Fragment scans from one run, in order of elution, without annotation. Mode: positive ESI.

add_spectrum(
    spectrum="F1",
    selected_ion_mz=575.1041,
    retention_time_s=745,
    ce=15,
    msms=[(107.088, 16), (260.129, 11), (293.210, 11), (310.991, 14), (325.138, 11), (375.016, 13), (483.072, 11), (525.952, 12), (530.367, 9), (575.099, 100)]
)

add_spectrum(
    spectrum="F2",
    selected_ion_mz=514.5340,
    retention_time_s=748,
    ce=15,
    msms=[(164.081, 7), (175.113, 8), (240.265, 21), (240.270, 47), (329.183, 7), (409.137, 6), (422.466, 13), (422.476, 44), (423.472, 29), (514.534, 100)]
)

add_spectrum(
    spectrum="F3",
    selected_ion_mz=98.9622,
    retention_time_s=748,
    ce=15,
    msms=[(86.494, 100)]
)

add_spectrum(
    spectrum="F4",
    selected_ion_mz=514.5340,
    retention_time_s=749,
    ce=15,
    msms=[(240.265, 9), (240.272, 20), (241.272, 9), (416.352, 13), (422.472, 57), (422.484, 9), (422.510, 9), (423.473, 14), (473.287, 9), (514.538, 100)]
)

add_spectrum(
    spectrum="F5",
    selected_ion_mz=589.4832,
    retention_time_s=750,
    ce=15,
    msms=[(95.052, 8), (95.087, 7), (277.217, 17), (291.244, 5), (335.253, 5), (481.073, 5), (573.265, 6), (575.104, 100), (576.105, 14), (589.483, 26)]
)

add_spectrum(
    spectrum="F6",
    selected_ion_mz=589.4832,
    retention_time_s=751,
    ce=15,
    msms=[(67.056, 6), (79.054, 7), (119.086, 11), (231.208, 7), (277.216, 9), (279.232, 13), (339.288, 8), (575.103, 100), (576.107, 32), (589.487, 49)]
)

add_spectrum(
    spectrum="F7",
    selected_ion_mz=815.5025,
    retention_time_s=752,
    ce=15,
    msms=[(86.097, 10), (125.001, 9), (131.087, 4), (184.074, 100), (185.079, 5), (505.356, 3), (519.401, 3), (723.669, 3), (813.606, 3)]
)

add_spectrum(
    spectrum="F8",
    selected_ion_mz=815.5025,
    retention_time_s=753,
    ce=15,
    msms=[(86.096, 3), (124.998, 5), (184.073, 100), (185.079, 5), (468.375, 5), (561.335, 5), (679.632, 3), (759.698, 3), (813.584, 3), (815.513, 4)]
)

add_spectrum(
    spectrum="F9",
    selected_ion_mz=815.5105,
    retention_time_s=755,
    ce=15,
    msms=[(86.097, 6), (125.004, 7), (184.073, 100), (185.080, 7), (203.779, 3), (227.130, 3), (337.232, 3), (391.207, 3), (799.592, 4), (815.506, 5)]
)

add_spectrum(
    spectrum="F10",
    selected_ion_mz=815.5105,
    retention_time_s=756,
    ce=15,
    msms=[(86.096, 3), (113.059, 3), (125.000, 13), (184.073, 100), (188.153, 5), (193.126, 4), (515.582, 4), (523.363, 3), (559.369, 5), (751.353, 5)]
)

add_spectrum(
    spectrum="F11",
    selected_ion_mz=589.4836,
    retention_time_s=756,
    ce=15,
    msms=[(86.107, 6), (105.068, 9), (119.084, 7), (120.088, 8), (161.135, 9), (226.080, 8), (277.217, 11), (575.099, 100), (576.104, 12), (589.486, 44)]
)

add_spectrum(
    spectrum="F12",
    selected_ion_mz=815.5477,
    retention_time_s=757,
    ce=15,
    msms=[(67.883, 7), (86.098, 11), (125.001, 11), (184.073, 100), (185.073, 7), (348.104, 7), (351.213, 4), (505.342, 5), (593.419, 4), (815.538, 71)]
)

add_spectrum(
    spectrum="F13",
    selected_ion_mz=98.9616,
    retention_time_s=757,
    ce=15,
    msms=[(60.235, 80), (73.197, 63), (86.684, 100)]
)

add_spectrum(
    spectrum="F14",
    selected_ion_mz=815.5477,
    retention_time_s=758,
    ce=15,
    msms=[(86.097, 9), (184.074, 100), (185.073, 4), (640.291, 3), (806.012, 8), (813.291, 3), (815.546, 81)]
)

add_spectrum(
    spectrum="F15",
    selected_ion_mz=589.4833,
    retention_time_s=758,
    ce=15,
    msms=[(91.055, 18), (105.069, 14), (161.099, 21), (185.135, 15), (277.212, 20), (279.231, 19), (310.313, 16), (575.104, 100), (576.111, 30), (589.481, 82)]
)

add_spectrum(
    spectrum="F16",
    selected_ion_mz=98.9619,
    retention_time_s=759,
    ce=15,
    msms=[(54.148, 100), (67.371, 76), (72.264, 100), (91.887, 66)]
)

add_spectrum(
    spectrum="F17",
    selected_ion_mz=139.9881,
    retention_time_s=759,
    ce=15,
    msms=[(64.503, 61), (98.961, 69), (102.954, 100)]
)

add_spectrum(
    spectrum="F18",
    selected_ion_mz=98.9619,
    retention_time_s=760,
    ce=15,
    msms=[(99.055, 100)]
)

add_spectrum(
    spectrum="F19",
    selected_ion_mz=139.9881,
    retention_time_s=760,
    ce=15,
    msms=[(72.044, 30), (98.960, 100)]
)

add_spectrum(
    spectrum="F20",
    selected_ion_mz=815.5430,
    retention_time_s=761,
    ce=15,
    msms=[(86.097, 7), (124.998, 6), (161.134, 3), (184.074, 71), (295.231, 4), (335.227, 3), (724.991, 3), (799.574, 3), (800.569, 3), (815.544, 100)]
)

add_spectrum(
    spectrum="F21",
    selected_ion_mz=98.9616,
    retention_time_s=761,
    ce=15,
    msms=[(97.872, 100)]
)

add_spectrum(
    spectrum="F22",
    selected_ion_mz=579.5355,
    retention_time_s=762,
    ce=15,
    msms=[(109.101, 13), (155.008, 6), (211.000, 9), (255.237, 7), (310.314, 7), (341.308, 21), (419.223, 6), (435.511, 10), (533.877, 6), (579.530, 100)]
)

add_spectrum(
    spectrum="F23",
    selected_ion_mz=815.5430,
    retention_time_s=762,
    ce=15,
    msms=[(86.097, 7), (107.085, 3), (125.001, 8), (184.074, 87), (185.077, 5), (239.088, 3), (613.486, 3), (631.466, 3), (813.590, 6), (815.546, 100)]
)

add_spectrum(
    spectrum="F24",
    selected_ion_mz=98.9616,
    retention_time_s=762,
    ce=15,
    msms=[(84.044, 100)]
)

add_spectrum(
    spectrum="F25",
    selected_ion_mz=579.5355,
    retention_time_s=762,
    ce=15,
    msms=[(95.087, 10), (123.119, 12), (133.087, 8), (155.010, 8), (188.023, 9), (341.310, 9), (383.328, 7), (438.003, 9), (506.398, 12), (579.532, 100)]
)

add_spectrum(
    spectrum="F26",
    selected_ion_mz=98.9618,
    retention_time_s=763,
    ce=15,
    msms=[(54.194, 100)]
)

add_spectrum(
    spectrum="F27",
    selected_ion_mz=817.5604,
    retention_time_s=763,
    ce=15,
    msms=[(184.075, 41), (185.077, 7), (192.111, 4), (350.204, 4), (519.325, 3), (693.436, 4), (731.517, 4), (790.613, 3), (802.687, 3), (817.558, 100)]
)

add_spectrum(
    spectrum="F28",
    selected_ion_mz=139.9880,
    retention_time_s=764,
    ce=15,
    msms=[(98.962, 100), (100.957, 61), (123.961, 54)]
)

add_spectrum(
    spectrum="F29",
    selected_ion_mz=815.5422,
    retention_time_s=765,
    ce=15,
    msms=[(83.084, 4), (86.095, 8), (125.001, 6), (166.062, 5), (184.073, 92), (185.078, 6), (561.335, 5), (799.612, 4), (802.565, 4), (815.547, 100)]
)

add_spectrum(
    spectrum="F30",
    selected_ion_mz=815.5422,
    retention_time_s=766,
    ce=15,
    msms=[(86.097, 9), (184.074, 100), (185.073, 3), (185.078, 5), (489.354, 4), (559.368, 3), (815.543, 79)]
)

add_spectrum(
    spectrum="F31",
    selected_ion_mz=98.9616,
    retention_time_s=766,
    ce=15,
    msms=[(98.070, 100)]
)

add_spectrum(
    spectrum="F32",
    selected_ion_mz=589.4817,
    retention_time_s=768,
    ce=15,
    msms=[(93.070, 17), (105.071, 12), (147.117, 14), (241.085, 12), (277.214, 45), (295.224, 13), (481.057, 12), (524.149, 12), (575.102, 70), (589.486, 100)]
)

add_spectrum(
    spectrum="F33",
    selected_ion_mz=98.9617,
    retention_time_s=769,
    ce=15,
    msms=[(53.166, 28), (54.015, 35), (54.959, 100), (63.897, 69)]
)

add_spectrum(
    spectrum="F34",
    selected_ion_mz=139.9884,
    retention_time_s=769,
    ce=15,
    msms=[(98.962, 100), (100.958, 29), (110.074, 27)]
)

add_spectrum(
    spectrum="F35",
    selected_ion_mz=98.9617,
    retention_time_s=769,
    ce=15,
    msms=[(50.291, 100)]
)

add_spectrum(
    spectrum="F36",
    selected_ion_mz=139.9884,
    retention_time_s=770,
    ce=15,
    msms=[(68.051, 100), (69.019, 69), (98.964, 35), (100.956, 88), (116.973, 42)]
)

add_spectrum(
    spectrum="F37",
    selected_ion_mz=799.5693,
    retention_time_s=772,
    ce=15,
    msms=[(184.075, 8), (335.224, 7), (489.359, 7), (543.331, 10), (545.340, 9), (627.450, 5), (629.482, 9), (661.461, 5), (797.751, 4), (799.573, 100)]
)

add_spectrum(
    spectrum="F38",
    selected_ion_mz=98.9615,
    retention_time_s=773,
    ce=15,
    msms=[(70.652, 95), (71.043, 100)]
)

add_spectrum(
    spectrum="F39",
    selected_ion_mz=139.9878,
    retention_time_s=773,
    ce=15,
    msms=[(100.957, 53), (122.078, 67), (128.648, 100)]
)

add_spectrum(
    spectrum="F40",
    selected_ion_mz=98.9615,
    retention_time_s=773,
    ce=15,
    msms=[(91.450, 100)]
)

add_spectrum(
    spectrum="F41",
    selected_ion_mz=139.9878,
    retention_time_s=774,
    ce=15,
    msms=[(60.897, 50), (98.963, 100), (115.055, 64)]
)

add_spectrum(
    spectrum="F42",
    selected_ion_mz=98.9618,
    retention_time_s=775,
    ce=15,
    msms=[(61.145, 100)]
)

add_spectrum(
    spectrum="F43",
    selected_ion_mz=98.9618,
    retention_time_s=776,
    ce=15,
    msms=[(54.366, 92), (68.054, 100)]
)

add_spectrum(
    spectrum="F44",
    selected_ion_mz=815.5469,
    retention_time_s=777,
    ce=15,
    msms=[(86.097, 18), (184.074, 100), (185.073, 5), (193.121, 4), (277.217, 5), (523.399, 4), (584.602, 5), (776.722, 4), (797.697, 4), (815.544, 94)]
)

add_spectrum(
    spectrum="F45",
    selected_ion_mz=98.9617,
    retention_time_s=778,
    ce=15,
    msms=[(50.205, 100)]
)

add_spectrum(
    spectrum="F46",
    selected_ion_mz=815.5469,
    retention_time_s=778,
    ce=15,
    msms=[(86.097, 7), (125.000, 4), (184.074, 100), (185.076, 4), (559.358, 4), (676.765, 3), (815.556, 32)]
)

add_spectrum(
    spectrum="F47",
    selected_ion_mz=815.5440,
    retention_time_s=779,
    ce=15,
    msms=[(86.096, 4), (125.000, 6), (173.097, 4), (184.074, 100), (185.076, 6), (335.223, 3), (558.786, 3), (800.573, 4), (813.588, 4), (815.546, 81)]
)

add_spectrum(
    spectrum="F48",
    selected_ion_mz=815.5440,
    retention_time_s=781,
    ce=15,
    msms=[(86.097, 11), (125.000, 7), (184.074, 100), (185.077, 6), (283.166, 4), (691.696, 4), (698.464, 5), (813.592, 7), (815.534, 51), (815.553, 75)]
)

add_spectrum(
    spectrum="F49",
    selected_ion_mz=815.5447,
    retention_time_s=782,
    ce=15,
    msms=[(86.097, 14), (124.999, 3), (184.074, 100), (185.076, 5), (439.231, 4), (569.681, 4), (591.503, 3), (771.572, 5), (797.683, 3), (815.543, 100)]
)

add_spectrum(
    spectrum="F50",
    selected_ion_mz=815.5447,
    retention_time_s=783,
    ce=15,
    msms=[(86.097, 4), (125.003, 5), (184.073, 87), (185.077, 7), (561.374, 5), (755.196, 3), (799.562, 3), (813.572, 3), (813.590, 3), (815.540, 100)]
)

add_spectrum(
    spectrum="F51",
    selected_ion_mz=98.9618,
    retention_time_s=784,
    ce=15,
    msms=[(98.487, 100)]
)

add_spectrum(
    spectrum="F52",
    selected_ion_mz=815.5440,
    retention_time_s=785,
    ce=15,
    msms=[(86.097, 7), (125.001, 8), (184.074, 100), (185.079, 9), (293.207, 3), (813.575, 4), (815.543, 70)]
)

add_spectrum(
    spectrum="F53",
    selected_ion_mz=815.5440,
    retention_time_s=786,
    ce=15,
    msms=[(86.096, 9), (181.048, 3), (184.073, 100), (207.063, 3), (813.586, 5), (815.546, 71)]
)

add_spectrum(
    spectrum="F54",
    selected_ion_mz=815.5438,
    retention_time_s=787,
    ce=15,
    msms=[(125.000, 9), (184.074, 99), (185.076, 3), (486.444, 3), (596.414, 3), (667.792, 4), (815.544, 100)]
)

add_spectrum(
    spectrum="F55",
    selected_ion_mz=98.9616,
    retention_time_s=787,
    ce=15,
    msms=[(95.306, 100)]
)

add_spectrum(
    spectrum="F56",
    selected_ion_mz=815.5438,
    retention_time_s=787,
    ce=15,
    msms=[(86.097, 6), (125.000, 6), (184.073, 92), (185.077, 6), (535.352, 3), (559.360, 3), (813.582, 5), (815.547, 100)]
)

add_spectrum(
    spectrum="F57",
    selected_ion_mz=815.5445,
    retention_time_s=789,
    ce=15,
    msms=[(60.081, 4), (86.096, 8), (184.074, 100), (185.080, 4), (561.342, 3), (815.550, 46)]
)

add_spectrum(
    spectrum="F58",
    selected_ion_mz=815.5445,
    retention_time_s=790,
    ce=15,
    msms=[(86.097, 8), (124.999, 4), (184.074, 100), (185.077, 3), (559.352, 3), (561.340, 3), (815.539, 55)]
)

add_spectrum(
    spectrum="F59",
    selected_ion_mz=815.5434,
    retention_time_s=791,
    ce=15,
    msms=[(86.097, 5), (125.000, 4), (184.074, 100), (185.078, 5), (815.540, 46)]
)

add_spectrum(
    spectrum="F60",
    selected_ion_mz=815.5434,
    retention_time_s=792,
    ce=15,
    msms=[(86.097, 10), (125.002, 6), (184.074, 100), (185.077, 4), (239.126, 4), (559.359, 5), (797.706, 3), (798.548, 4), (815.543, 98)]
)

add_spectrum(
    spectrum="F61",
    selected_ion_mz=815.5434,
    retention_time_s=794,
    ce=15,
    msms=[(86.096, 10), (184.073, 100), (185.075, 4), (185.080, 4), (316.068, 5), (339.226, 3), (559.362, 5), (631.220, 3), (815.545, 94)]
)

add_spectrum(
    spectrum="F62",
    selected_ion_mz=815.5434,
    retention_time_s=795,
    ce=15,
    msms=[(86.097, 4), (125.003, 6), (184.074, 96), (185.077, 6), (559.356, 4), (560.330, 4), (589.480, 4), (769.685, 4), (784.322, 5), (815.542, 100)]
)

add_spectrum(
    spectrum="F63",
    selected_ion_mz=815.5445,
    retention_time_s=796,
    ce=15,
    msms=[(86.096, 6), (124.999, 6), (184.074, 100), (185.076, 5), (589.478, 4), (815.546, 93)]
)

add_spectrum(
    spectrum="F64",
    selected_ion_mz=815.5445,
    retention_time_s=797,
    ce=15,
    msms=[(86.096, 5), (125.001, 8), (125.098, 2), (184.073, 78), (185.078, 3), (263.074, 3), (469.314, 3), (470.268, 3), (535.359, 3), (815.544, 100)]
)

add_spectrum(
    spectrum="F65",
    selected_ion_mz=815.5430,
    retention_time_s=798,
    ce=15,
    msms=[(86.096, 11), (125.001, 7), (184.073, 90), (185.077, 3), (219.136, 3), (801.602, 3), (815.540, 100)]
)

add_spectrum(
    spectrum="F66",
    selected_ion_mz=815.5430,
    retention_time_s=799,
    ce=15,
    msms=[(86.096, 4), (125.000, 9), (184.074, 100), (313.276, 4), (535.358, 4), (558.345, 3), (815.546, 88)]
)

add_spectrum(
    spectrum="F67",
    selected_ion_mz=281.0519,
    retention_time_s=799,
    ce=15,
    msms=[(163.992, 79), (192.983, 56), (220.062, 69), (241.067, 100), (243.032, 62), (248.986, 63), (250.968, 68), (250.985, 74), (267.003, 96), (281.050, 83)]
)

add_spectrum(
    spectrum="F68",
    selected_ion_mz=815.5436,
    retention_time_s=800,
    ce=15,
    msms=[(86.097, 4), (171.139, 4), (177.125, 3), (184.074, 83), (185.079, 7), (612.788, 3), (629.466, 3), (815.544, 100)]
)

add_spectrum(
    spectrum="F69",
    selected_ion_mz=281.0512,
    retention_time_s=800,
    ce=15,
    msms=[(128.062, 81), (129.071, 49), (155.014, 53), (197.037, 55), (223.873, 78), (248.985, 85), (250.970, 100), (252.962, 52), (265.023, 84), (267.001, 49)]
)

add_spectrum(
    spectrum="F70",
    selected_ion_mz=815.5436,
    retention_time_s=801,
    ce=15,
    msms=[(86.097, 4), (125.000, 7), (184.074, 100), (185.074, 5), (293.213, 3), (508.402, 3), (815.545, 92)]
)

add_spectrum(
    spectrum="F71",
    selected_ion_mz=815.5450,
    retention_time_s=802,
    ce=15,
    msms=[(86.096, 7), (125.001, 5), (184.074, 93), (185.078, 5), (813.571, 7), (815.543, 100)]
)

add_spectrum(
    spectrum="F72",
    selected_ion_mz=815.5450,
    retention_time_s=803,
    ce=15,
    msms=[(86.097, 6), (125.000, 4), (184.073, 100), (185.076, 7), (277.215, 3), (815.542, 87)]
)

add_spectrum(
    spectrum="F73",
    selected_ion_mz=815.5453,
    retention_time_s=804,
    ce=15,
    msms=[(86.096, 8), (124.999, 5), (184.074, 100), (185.076, 7), (293.212, 4), (339.288, 3), (815.547, 97)]
)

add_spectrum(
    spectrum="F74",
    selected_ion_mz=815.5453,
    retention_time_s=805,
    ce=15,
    msms=[(86.098, 5), (124.999, 3), (184.073, 81), (313.272, 3), (517.348, 3), (815.544, 100)]
)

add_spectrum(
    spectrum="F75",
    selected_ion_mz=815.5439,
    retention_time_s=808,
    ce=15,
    msms=[(86.096, 9), (125.000, 7), (184.074, 100), (185.077, 4), (813.594, 6), (815.550, 71)]
)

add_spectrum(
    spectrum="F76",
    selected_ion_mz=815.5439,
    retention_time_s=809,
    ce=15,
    msms=[(86.096, 4), (125.000, 3), (184.074, 67), (277.214, 2), (559.361, 3), (561.374, 2), (720.897, 2), (759.308, 3), (815.542, 100)]
)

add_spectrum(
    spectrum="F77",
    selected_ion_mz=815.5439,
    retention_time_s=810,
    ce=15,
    msms=[(86.096, 7), (125.001, 7), (184.073, 71), (185.078, 6), (236.792, 5), (273.147, 2), (559.299, 2), (629.474, 3), (705.481, 3), (815.547, 100)]
)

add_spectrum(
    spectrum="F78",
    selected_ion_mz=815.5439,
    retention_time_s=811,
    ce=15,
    msms=[(86.097, 5), (125.000, 6), (184.073, 94), (185.078, 9), (420.256, 4), (503.407, 3), (559.362, 4), (584.168, 3), (708.552, 4), (815.543, 100)]
)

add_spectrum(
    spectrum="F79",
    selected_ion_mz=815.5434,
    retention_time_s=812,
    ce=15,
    msms=[(86.096, 3), (124.999, 3), (184.074, 87), (815.544, 100)]
)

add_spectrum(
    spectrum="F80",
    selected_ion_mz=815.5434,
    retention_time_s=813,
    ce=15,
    msms=[(86.096, 5), (125.000, 7), (184.074, 96), (185.079, 5), (293.214, 3), (815.541, 100)]
)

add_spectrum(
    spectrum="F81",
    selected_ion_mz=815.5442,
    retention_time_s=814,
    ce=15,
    msms=[(86.097, 4), (125.000, 6), (184.073, 72), (185.077, 5), (293.211, 5), (815.543, 100)]
)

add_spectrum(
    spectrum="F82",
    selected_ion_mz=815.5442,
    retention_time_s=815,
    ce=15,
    msms=[(86.097, 8), (120.035, 2), (167.107, 2), (184.074, 51), (505.360, 2), (560.364, 2), (717.298, 2), (772.582, 2), (815.545, 100)]
)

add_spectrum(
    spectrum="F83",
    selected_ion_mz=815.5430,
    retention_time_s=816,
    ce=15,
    msms=[(86.098, 2), (124.999, 5), (184.073, 73), (185.076, 4), (293.210, 2), (333.206, 2), (483.213, 3), (815.546, 100)]
)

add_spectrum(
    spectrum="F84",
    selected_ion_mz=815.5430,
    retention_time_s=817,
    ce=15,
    msms=[(86.098, 5), (165.091, 2), (184.074, 64), (185.078, 3), (293.211, 3), (423.666, 2), (682.417, 2), (708.912, 2), (797.586, 2), (815.544, 100)]
)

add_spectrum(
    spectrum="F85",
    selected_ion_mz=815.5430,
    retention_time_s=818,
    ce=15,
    msms=[(86.097, 6), (125.000, 7), (184.074, 64), (531.303, 2), (746.656, 3), (815.547, 100)]
)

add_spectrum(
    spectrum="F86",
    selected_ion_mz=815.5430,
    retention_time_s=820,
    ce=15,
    msms=[(86.097, 3), (125.001, 3), (184.074, 86), (185.076, 4), (313.276, 3), (558.310, 3), (559.320, 3), (799.577, 3), (815.543, 100)]
)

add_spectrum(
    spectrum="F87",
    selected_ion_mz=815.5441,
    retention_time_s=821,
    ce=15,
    msms=[(86.097, 7), (125.001, 4), (184.074, 61), (337.183, 2), (815.545, 100)]
)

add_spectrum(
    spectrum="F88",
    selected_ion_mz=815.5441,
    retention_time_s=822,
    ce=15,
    msms=[(86.098, 3), (184.074, 68), (185.079, 4), (277.217, 3), (470.666, 3), (517.355, 2), (561.345, 3), (561.370, 2), (715.493, 2), (815.543, 100)]
)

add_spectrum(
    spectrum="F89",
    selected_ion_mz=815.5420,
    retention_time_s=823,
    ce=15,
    msms=[(86.097, 4), (125.000, 5), (184.073, 64), (523.373, 2), (815.543, 100)]
)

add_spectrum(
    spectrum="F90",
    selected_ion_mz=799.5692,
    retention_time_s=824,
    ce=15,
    msms=[(277.215, 2), (293.212, 4), (333.203, 5), (489.351, 3), (533.379, 2), (543.330, 6), (544.338, 2), (627.460, 5), (628.465, 3), (799.568, 100)]
)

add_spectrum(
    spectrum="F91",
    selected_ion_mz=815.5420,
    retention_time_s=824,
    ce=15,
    msms=[(86.098, 6), (97.063, 2), (124.999, 3), (184.074, 66), (185.075, 3), (559.360, 3), (756.688, 2), (815.543, 100)]
)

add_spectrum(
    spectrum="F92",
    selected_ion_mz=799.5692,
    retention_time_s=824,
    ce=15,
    msms=[(333.200, 2), (333.206, 2), (335.215, 2), (467.369, 2), (489.350, 2), (543.328, 9), (544.331, 4), (627.453, 4), (628.460, 3), (799.568, 100)]
)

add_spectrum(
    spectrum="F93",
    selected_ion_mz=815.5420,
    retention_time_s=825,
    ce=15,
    msms=[(86.097, 5), (184.074, 64), (293.218, 3), (313.276, 2), (559.357, 2), (815.544, 100)]
)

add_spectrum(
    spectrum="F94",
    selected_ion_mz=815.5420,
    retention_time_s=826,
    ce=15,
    msms=[(86.098, 4), (125.000, 3), (184.074, 67), (185.078, 2), (293.213, 3), (652.641, 2), (815.545, 100)]
)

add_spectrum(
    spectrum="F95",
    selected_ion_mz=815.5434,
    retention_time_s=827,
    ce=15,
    msms=[(86.096, 4), (113.061, 2), (184.074, 60), (185.078, 5), (505.385, 2), (561.379, 2), (797.551, 2), (815.544, 100)]
)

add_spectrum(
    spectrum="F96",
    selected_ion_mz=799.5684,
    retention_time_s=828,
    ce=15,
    msms=[(333.205, 3), (489.360, 4), (543.320, 2), (543.329, 7), (544.331, 2), (545.349, 3), (627.456, 3), (627.466, 3), (628.460, 5), (799.568, 100)]
)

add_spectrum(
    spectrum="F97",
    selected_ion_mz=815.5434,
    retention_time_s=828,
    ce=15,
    msms=[(86.097, 4), (184.073, 54), (293.212, 2), (505.403, 2), (815.544, 100)]
)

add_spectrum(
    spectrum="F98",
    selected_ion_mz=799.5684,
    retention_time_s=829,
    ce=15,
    msms=[(107.086, 2), (333.206, 2), (334.206, 2), (489.354, 4), (543.328, 6), (544.328, 2), (593.495, 1), (627.462, 8), (645.600, 1), (799.567, 100)]
)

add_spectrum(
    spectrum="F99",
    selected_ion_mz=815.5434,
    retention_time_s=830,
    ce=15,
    msms=[(86.096, 2), (125.000, 5), (184.074, 64), (561.343, 3), (561.371, 2), (815.543, 100)]
)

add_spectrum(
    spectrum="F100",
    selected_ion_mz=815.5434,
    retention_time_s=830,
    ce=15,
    msms=[(86.096, 2), (184.074, 49), (185.077, 3), (189.090, 2), (333.204, 2), (559.369, 3), (591.502, 2), (629.335, 2), (729.298, 2), (815.544, 100)]
)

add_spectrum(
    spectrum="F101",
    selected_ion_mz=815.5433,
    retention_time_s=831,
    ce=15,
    msms=[(81.070, 2), (86.096, 2), (125.000, 2), (184.073, 46), (185.076, 6), (293.215, 1), (561.373, 2), (815.542, 100)]
)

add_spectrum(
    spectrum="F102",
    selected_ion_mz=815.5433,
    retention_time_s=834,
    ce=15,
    msms=[(86.097, 5), (184.074, 73), (277.218, 3), (815.541, 100)]
)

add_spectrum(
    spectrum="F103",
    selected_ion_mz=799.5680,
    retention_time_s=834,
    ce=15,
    msms=[(184.072, 1), (293.210, 3), (333.204, 2), (489.350, 3), (543.332, 9), (544.334, 2), (627.456, 3), (628.462, 2), (752.354, 2), (799.568, 100)]
)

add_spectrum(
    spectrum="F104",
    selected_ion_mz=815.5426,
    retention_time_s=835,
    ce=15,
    msms=[(86.096, 3), (125.001, 2), (184.073, 48), (185.075, 3), (293.213, 2), (559.317, 1), (559.363, 2), (726.128, 2), (815.542, 100)]
)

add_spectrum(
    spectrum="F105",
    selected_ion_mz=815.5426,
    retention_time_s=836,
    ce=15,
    msms=[(86.098, 2), (125.001, 2), (184.074, 50), (185.076, 3), (551.810, 2), (643.150, 2), (707.008, 2), (749.208, 2), (815.543, 100)]
)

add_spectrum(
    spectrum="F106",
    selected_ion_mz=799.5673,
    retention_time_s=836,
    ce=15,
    msms=[(184.074, 2), (330.872, 2), (333.205, 3), (489.354, 5), (543.328, 6), (544.334, 2), (627.460, 5), (628.461, 3), (744.142, 1), (799.569, 100)]
)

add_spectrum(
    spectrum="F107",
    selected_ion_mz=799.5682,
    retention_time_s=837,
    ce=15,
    msms=[(333.199, 2), (489.354, 5), (507.358, 1), (543.329, 8), (544.329, 3), (545.336, 2), (627.461, 7), (628.466, 2), (706.124, 2), (799.568, 100)]
)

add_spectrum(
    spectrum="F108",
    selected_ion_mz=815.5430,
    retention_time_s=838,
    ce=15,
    msms=[(86.097, 6), (135.081, 2), (184.074, 54), (185.076, 4), (269.195, 2), (815.542, 100)]
)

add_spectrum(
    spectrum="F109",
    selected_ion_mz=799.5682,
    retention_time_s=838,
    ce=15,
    msms=[(277.215, 2), (333.202, 2), (489.352, 5), (489.360, 2), (490.360, 2), (543.331, 7), (544.337, 4), (627.453, 2), (627.466, 4), (799.569, 100)]
)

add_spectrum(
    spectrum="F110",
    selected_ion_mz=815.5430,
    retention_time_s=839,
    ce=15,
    msms=[(86.098, 4), (125.001, 3), (184.074, 44), (185.076, 3), (491.713, 1), (498.565, 1), (815.543, 100)]
)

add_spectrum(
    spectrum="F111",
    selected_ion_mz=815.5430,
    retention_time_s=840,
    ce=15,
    msms=[(86.096, 3), (125.000, 3), (149.133, 1), (175.114, 1), (184.074, 40), (185.079, 2), (293.215, 2), (667.668, 1), (765.863, 1), (815.544, 100)]
)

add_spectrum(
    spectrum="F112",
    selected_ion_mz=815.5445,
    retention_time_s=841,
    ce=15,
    msms=[(86.097, 1), (124.999, 2), (184.074, 44), (185.075, 2), (277.213, 2), (293.212, 2), (535.361, 2), (559.365, 4), (779.842, 2), (815.544, 100)]
)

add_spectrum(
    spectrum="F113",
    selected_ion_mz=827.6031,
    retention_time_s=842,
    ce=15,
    msms=[(184.072, 6), (184.076, 5), (197.077, 5), (313.277, 5), (390.740, 6), (547.347, 5), (571.360, 6), (573.381, 6), (574.379, 5), (827.601, 100)]
)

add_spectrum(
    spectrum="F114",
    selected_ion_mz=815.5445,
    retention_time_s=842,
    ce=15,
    msms=[(86.098, 3), (125.000, 2), (184.074, 46), (185.077, 4), (561.374, 2), (815.545, 100)]
)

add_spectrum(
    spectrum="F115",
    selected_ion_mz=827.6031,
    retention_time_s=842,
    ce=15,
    msms=[(178.998, 4), (184.072, 6), (184.076, 9), (293.211, 4), (446.263, 5), (571.360, 5), (662.420, 4), (809.597, 6), (816.470, 8), (827.598, 100)]
)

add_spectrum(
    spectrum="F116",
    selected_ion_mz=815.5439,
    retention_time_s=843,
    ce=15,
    msms=[(86.098, 2), (184.074, 40), (729.315, 1), (798.684, 1), (815.541, 100)]
)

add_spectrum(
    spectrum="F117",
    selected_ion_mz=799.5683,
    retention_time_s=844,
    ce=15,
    msms=[(333.202, 3), (467.375, 2), (489.355, 3), (543.330, 4), (543.364, 2), (544.327, 2), (545.349, 2), (627.459, 5), (628.461, 3), (799.569, 100)]
)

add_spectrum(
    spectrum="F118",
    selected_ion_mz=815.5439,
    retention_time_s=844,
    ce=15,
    msms=[(86.097, 3), (124.998, 2), (184.073, 34), (185.075, 2), (186.079, 1), (195.075, 1), (294.216, 1), (799.572, 1), (815.543, 100)]
)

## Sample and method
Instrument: Waters SYNAPT G2-S
